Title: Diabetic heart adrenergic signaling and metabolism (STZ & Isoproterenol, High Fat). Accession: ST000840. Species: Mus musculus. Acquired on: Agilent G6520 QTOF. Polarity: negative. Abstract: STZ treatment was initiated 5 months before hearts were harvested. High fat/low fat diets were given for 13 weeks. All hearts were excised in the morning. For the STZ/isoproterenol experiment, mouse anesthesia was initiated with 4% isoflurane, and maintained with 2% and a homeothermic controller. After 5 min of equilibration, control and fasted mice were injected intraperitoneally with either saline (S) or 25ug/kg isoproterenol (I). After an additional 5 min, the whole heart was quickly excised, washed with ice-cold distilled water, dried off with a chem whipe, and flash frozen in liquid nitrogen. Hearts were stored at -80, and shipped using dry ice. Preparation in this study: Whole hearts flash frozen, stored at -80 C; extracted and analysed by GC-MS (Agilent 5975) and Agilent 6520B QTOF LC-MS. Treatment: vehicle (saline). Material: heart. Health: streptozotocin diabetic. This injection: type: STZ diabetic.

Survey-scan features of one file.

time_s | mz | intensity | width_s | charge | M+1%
210 | 870.516 | 9.3e2 | 24 | - | -
211 | 844.505 | 1.1e3 | 38 | - | -
212 | 285.086 | 2.0e3 | 38 | - | -
212 | 309.142 | 1.8e3 | 9 | - | -
212 | 846.587 | 1.6e3 | 90 | - | -
212 | 311.280 | 1.1e3 | 6 | - | -
212 | 384.208 | 1.0e3 | 16 | - | -
213 | 258.062 | 3.6e3 | 56 | - | -
213 | 351.236 | 1.6e3 | 16 | - | -
213 | 620.575 | 1.4e3 | 50 | 1 | 44
213 | 946.501 | 1.0e3 | 25 | 1 | 56
213 | 318.995 | 9.5e2 | 20 | - | -
214 | 858.503 | 1.1e3 | 33 | - | -
215 | 383.282 | 1.9e3 | 13 | - | -
215 | 260.058 | 1.4e3 | 30 | - | -
215 | 120.030 | 9.5e2 | 71 | - | -
215 | 125.017 | 9.5e2 | 20 | - | -
215 | 479.152 | 9.4e2 | 8 | - | -
216 | 341.148 | 1.2e3 | 9 | - | -
216 | 385.290 | 1.2e3 | 11 | - | -
216 | 600.212 | 1.2e3 | 50 | 1 | 51
217 | 900.542 | 4.7e3 | 51 | 1 | 57
217 | 343.247 | 3.5e3 | 12 | 1 | 32
217 | 986.563 | 2.5e3 | 27 | 1 | 71
217 | 826.473 | 8.8e2 | 14 | - | -
218 | 283.014 | 1.2e3 | 11 | - | -
218 | 479.157 | 9.3e2 | 33 | - | -
219 | 114.023 | 3.4e3 | 33 | - | -
219 | 313.221 | 1.9e3 | 15 | - | -
219 | 733.370 | 1.5e3 | 18 | - | -
219 | 443.122 | 1.1e3 | 16 | - | -
219 | 848.561 | 8.4e2 | 7 | - | -
220 | 874.527 | 4.0e3 | 42 | 1 | 56
220 | 161.124 | 9.1e2 | 14 | - | -
221 | 922.459 | 3.4e3 | 37 | 1 | 56
221 | 249.171 | 1.5e3 | 5 | - | -
221 | 734.376 | 1.2e3 | 11 | - | -
221 | 271.096 | 1.1e3 | 21 | - | -
221 | 342.234 | 8.4e2 | 9 | - | -
221 | 344.245 | 8.4e2 | 6 | - | -
222 | 604.437 | 4.6e3 | 25 | - | -
222 | 409.218 | 3.3e3 | 15 | - | -
222 | 743.445 | 2.6e3 | 33 | 1 | 61
222 | 175.138 | 2.6e3 | 17 | - | -
222 | 193.111 | 1.7e3 | 17 | - | -
222 | 219.127 | 1.5e3 | 12 | - | -
222 | 499.342 | 1.2e3 | 20 | - | -
222 | 260.060 | 1.1e3 | 15 | - | -
222 | 230.187 | 9.3e2 | 11 | - | -
222 | 893.539 | 8.7e2 | 15 | - | -
223 | 229.184 | 3.1e3 | 16 | - | -
223 | 334.260 | 2.7e3 | 8 | - | -
223 | 822.539 | 1.6e3 | 11 | - | -
223 | 959.612 | 1.5e3 | 31 | - | -
223 | 1161.785 | 1.4e3 | 14 | 1 | 42
223 | 679.446 | 1.3e3 | 14 | 1 | 61
223 | 132.083 | 9.8e2 | 20 | - | -
223 | 149.124 | 8.5e2 | 14 | - | -
224 | 191.169 | 3.8e3 | 15 | 1 | 20
224 | 868.505 | 3.4e3 | 70 | - | -
224 | 574.427 | 2.9e3 | 24 | 1 | 44
224 | 828.513 | 2.7e3 | 49 | - | -
224 | 349.200 | 1.7e3 | 14 | - | -
224 | 395.207 | 1.2e3 | 17 | - | -
224 | 153.084 | 1.2e3 | 8 | - | -
224 | 147.109 | 1.0e3 | 13 | - | -
225 | 387.188 | 3.4e3 | 11 | - | -
225 | 325.292 | 1.7e3 | 21 | - | -
225 | 177.154 | 1.4e3 | 18 | - | -
225 | 677.430 | 1.4e3 | 11 | 1 | 59
225 | 163.065 | 9.6e2 | 12 | - | -
225 | 410.224 | 9.6e2 | 7 | - | -
226 | 511.303 | 2.9e3 | 15 | - | -
226 | 135.109 | 2.4e3 | 14 | - | -
226 | 313.216 | 1.6e3 | 8 | - | -
226 | 121.094 | 1.0e3 | 16 | - | -
226 | 283.100 | 9.4e2 | 9 | - | -
226 | 221.142 | 9.2e2 | 14 | - | -
226 | 423.229 | 8.8e2 | 11 | - | -
226 | 735.387 | 8.8e2 | 14 | - | -
226 | 359.107 | 8.7e2 | 21 | - | -
226 | 401.153 | 8.7e2 | 10 | - | -
227 | 829.513 | 1.6e3 | 31 | - | -
227 | 319.247 | 1.4e3 | 7 | - | -
227 | 361.292 | 1.3e3 | 10 | - | -
227 | 422.217 | 1.2e3 | 13 | - | -
227 | 960.611 | 1.0e3 | 23 | - | -
228 | 334.263 | 2.5e3 | 6 | - | -
228 | 336.283 | 2.3e3 | 12 | - | -
228 | 827.465 | 9.3e2 | 14 | - | -
229 | 212.077 | 1.1e3 | 31 | - | -
230 | 260.232 | 1.2e3 | 9 | - | -
230 | 629.433 | 1.1e3 | 8 | - | -
230 | 893.530 | 1.0e3 | 12 | - | -
230 | 482.274 | 9.9e2 | 5 | - | -
230 | 391.260 | 8.5e2 | 9 | - | -
230 | 198.996 | 4.3e3 | 11 | - | -
230 | 383.298 | 1.4e3 | 12 | - | -
231 | 485.294 | 3.0e3 | 14 | 1 | 32
231 | 616.435 | 2.4e3 | 25 | 1 | 44
